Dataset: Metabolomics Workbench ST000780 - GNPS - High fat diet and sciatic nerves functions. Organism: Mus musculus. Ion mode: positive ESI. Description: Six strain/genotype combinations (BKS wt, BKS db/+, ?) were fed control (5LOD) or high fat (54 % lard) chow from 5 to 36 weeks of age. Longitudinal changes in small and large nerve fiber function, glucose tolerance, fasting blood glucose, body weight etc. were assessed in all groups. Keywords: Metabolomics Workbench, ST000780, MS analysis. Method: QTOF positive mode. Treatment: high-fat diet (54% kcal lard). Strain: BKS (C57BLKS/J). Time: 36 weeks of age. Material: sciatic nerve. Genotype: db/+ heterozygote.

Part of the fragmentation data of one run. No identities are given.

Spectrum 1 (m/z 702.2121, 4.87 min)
mass/charge	int
702.214	1000
667.187	42
651.136	42
644.292	490
643.336	28
643.288	644
445.121	552
429.090	415
371.101	615
355.071	683
341.018	397
299.064	28
297.083	104
285.014	28
281.052	216
267.003	143
223.064	151
221.084	28
207.032	31

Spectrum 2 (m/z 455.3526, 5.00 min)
mass/charge	int
455.352	1000
438.442	43
438.337	24
438.284	22
438.253	16
437.386	11
414.283	16
414.266	37
397.324	207
395.065	20
395.027	41
381.316	77
375.025	10
335.050	54
291.025	9
261.195	12
261.113	52
251.001	12
233.007	12
232.983	81
199.114	86
195.036	22
150.028	9
149.024	35
117.035	159
59.063	9

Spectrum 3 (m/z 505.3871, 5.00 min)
mass/charge	int
505.383	1000
496.906	155
488.392	153
487.376	306
445.370	85
445.351	171
444.973	49
417.379	47
417.363	83
385.337	136
311.109	245
295.967	80
281.027	155
236.975	36
195.031	419
116.055	87
100.116	283
89.079	44
85.103	149
83.087	84
59.064	71

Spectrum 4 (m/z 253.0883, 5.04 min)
mass/charge	int
253.089	102
195.036	1000
134.978	43
116.968	593
59.063	357

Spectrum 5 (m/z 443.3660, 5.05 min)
mass/charge	int
443.367	1000
425.381	50
425.331	11
366.336	256
339.016	30
324.327	54
295.299	50
278.954	27
257.005	17
191.185	37
175.149	57
149.074	102
135.113	25
109.099	31
100.113	16
59.060	12

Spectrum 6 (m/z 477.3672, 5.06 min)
mass/charge	int
477.369	1000
428.324	80
417.003	79
195.034	117
59.063	569

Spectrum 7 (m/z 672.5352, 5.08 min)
mass/charge	int
573.425	314
555.418	485
443.367	1000
432.311	247
414.300	59
366.335	155
307.245	43
149.074	40

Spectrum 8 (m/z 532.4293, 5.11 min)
mass/charge	int
497.422	44
195.035	1000
116.969	108
100.114	450

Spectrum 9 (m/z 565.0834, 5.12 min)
mass/charge	int
565.083	131
371.055	1000
353.044	54
329.007	116
310.994	69
268.951	47
195.036	282

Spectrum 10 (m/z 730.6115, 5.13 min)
mass/charge	int
730.617	1000
712.558	44
654.671	125
589.473	79
536.411	114
392.308	194
392.286	49
339.288	355
338.305	60
195.035	91
184.089	66
184.073	317
59.064	263

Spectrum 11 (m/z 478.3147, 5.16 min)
mass/charge	int
478.311	1000
461.283	153
433.333	740
383.248	209
314.992	126
196.042	50
195.038	546
100.114	875
88.078	300
83.087	130
59.062	406
55.056	79

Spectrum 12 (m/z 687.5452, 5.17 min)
mass/charge	int
687.540	1000
678.914	36
670.490	35
670.461	71
627.267	51
600.462	100
582.420	16
353.225	13
282.302	34
195.032	43
184.070	300
133.089	63

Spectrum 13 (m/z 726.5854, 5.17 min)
mass/charge	int
708.574	1000
667.431	47
639.307	69
597.484	587
546.530	671
528.507	236
458.419	59
311.262	40
280.258	115
262.251	377
250.256	43
195.038	123
184.073	569
100.112	46

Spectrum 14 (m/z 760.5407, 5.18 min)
mass/charge	int
742.544	42
702.501	43
601.519	99
575.500	1000
339.289	66
184.072	519

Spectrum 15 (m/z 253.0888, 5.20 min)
mass/charge	int
253.088	90
195.035	1000
134.979	63
116.968	662
59.063	468

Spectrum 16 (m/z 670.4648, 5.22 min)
mass/charge	int
670.464	579
653.441	1000
635.510	44
519.366	760
501.360	218
495.402	43
385.296	406
239.235	158
195.040	101
119.087	169

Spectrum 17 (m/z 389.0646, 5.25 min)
mass/charge	int
389.066	62
371.054	205
195.036	1000
116.968	290

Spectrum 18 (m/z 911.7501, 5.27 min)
mass/charge	int
911.754	1000
894.727	99
853.609	49
812.366	47
717.580	78
675.547	43
651.517	85
599.433	719
349.263	47
233.173	38
175.129	132

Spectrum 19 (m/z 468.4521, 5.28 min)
mass/charge	int
468.452	1000
451.363	62
381.312	204
133.087	49
59.063	789

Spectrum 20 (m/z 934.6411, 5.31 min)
mass/charge	int
934.635	1000
917.610	22
899.598	31
861.549	66
843.538	37
805.486	166
787.476	55
749.424	469
731.413	219
693.362	317
675.351	140
639.424	68
637.300	220
619.288	89
583.360	67
581.237	154
563.227	75
527.299	254
471.238	153
415.175	126

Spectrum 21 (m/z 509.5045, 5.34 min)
mass/charge	int
509.507	556
449.355	94
410.397	1000
389.327	58
195.039	93
100.112	703
59.065	45

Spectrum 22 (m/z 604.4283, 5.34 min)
mass/charge	int
604.428	149
195.036	1000
116.967	89

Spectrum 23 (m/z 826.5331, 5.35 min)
mass/charge	int
826.532	315
809.574	74
809.543	58
808.583	112
746.576	865
739.468	40
729.604	83
729.545	125
728.600	48
632.489	44
632.458	69
631.456	44
584.528	71
567.551	97
567.498	344
549.557	62
549.486	1000
339.280	49
313.272	561
311.258	342
285.241	56
184.074	144

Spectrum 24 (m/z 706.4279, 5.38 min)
mass/charge	int
706.429	1000
688.537	40
646.409	177
608.481	37
590.385	58
185.079	70
184.073	619
104.110	31

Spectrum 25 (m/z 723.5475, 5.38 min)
mass/charge	int
723.538	1000
664.465	287
540.472	184

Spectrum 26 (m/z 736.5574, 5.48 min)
mass/charge	int
678.505	1000
595.470	403
184.073	237

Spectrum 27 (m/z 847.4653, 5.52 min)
mass/charge	int
847.466	1000
830.544	34
750.579	274
662.610	100
401.200	34
195.036	832
116.968	51

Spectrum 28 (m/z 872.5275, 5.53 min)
mass/charge	int
872.532	384
678.504	1000
184.074	165

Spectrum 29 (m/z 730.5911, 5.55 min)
mass/charge	int
730.591	1000
712.601	129
695.493	11
672.532	99
654.586	11
654.529	158
650.515	8
568.566	8
567.547	34
550.539	59
549.556	8
540.464	8
531.542	15
492.474	74
476.272	9
474.450	21
339.279	25
266.279	11
265.266	14
264.267	50
252.266	7
185.079	13
184.074	65
59.063	50

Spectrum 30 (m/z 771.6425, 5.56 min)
mass/charge	int
771.638	652
753.632	163
753.596	241
711.548	60
672.542	802
654.529	1000
609.544	42
591.555	165
588.495	41
573.553	54
492.493	117
492.476	366
474.472	129
352.217	53
340.354	52
264.270	321
263.258	55
262.263	87
184.075	54

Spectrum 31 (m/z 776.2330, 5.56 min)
mass/charge	int
776.226	1000
741.194	153
717.435	30
608.465	20
593.443	36
591.527	131
590.521	84
519.141	58
503.104	152
445.119	170
429.086	224
415.032	36
389.107	29
371.101	382
355.070	363
341.018	125
299.060	22
297.085	51
281.050	181
266.996	65
223.062	58
221.083	15
184.075	53
149.048	22

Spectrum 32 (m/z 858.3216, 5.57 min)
mass/charge	int
841.554	1000
700.489	285
673.524	168
651.530	358
564.515	51
548.539	101
502.288	145
354.330	122
299.261	75
264.262	175
208.000	280
184.077	219
100.113	476

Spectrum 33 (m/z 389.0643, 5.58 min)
mass/charge	int
389.069	51
371.056	181
195.036	1000
134.978	41
116.968	280

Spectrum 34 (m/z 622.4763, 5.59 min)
mass/charge	int
622.480	1000
604.469	78
566.257	22
527.230	37
510.185	26
443.409	69
443.389	17
425.395	145
384.258	25
351.362	21
195.035	27
184.074	406

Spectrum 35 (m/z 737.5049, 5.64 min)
mass/charge	int
737.505	1000
679.506	120
596.474	424
595.464	36
184.073	35
59.063	19

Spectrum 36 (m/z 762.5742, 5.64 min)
mass/charge	int
762.576	235
704.523	1000
621.487	386
577.519	109
184.073	223

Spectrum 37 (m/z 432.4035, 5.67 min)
mass/charge	int
415.376	697
397.368	1000
344.295	157
341.340	62
323.329	163

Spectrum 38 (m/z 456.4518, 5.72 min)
mass/charge	int
456.448	1000
439.364	266
439.349	69
403.421	44
398.326	44
385.327	43
383.326	173
383.312	65
368.295	324
358.942	157
344.933	164
292.017	113
232.988	194
149.106	40
112.115	53
59.063	772

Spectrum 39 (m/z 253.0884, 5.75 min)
mass/charge	int
253.091	82
195.036	1000
152.988	40
134.980	47
116.968	736
59.063	468

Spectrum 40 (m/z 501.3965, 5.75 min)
mass/charge	int
501.398	93
483.384	1000
409.347	166
341.308	309
199.114	67
117.037	246

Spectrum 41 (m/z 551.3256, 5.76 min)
mass/charge	int
551.325	1000
495.266	514
439.198	893
383.138	476
327.078	331
195.031	88

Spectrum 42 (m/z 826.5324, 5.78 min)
mass/charge	int
826.531	1000
824.535	6
808.660	35
808.574	14
768.550	42
767.557	7
767.464	130
739.454	79
664.606	15
646.608	24
643.469	150
641.541	14
628.594	28
621.472	7
610.582	10
577.509	13
475.216	8
457.209	31
425.370	12
355.290	13
354.280	13
264.271	12
184.076	24

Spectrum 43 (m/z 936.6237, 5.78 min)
mass/charge	int
902.615	66
878.568	1000
837.530	44
822.640	55
804.635	175
742.535	73
695.508	55
651.536	79
184.072	87

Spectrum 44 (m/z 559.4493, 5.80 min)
mass/charge	int
559.444	1000
463.992	88
445.986	130
59.063	802

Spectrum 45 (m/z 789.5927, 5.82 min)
mass/charge	int
604.535	1000
603.533	241

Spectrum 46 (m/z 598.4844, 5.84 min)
mass/charge	int
598.482	1000
563.521	73
360.258	571
342.271	32
342.247	488
314.253	241
239.229	40
122.025	160
76.022	123

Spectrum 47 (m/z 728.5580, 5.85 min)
mass/charge	int
728.552	828
308.294	1000
184.073	172

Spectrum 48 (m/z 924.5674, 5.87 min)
mass/charge	int
924.564	244
730.537	1000
184.073	114

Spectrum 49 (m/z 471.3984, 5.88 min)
mass/charge	int
471.399	1000
400.359	13
394.366	282
352.356	24
340.359	14
323.336	37
149.075	100
132.044	18
131.063	17
102.039	16

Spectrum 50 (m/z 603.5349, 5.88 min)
mass/charge	int
603.534	1000
601.601	10
585.451	141
473.398	202
472.401	48
471.398	16
396.374	19
395.375	12
394.367	21
265.253	19
149.075	9

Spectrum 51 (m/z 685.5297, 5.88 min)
mass/charge	int
685.528	1000
668.460	14
627.477	110
609.462	95
497.412	249
420.382	22
59.063	70
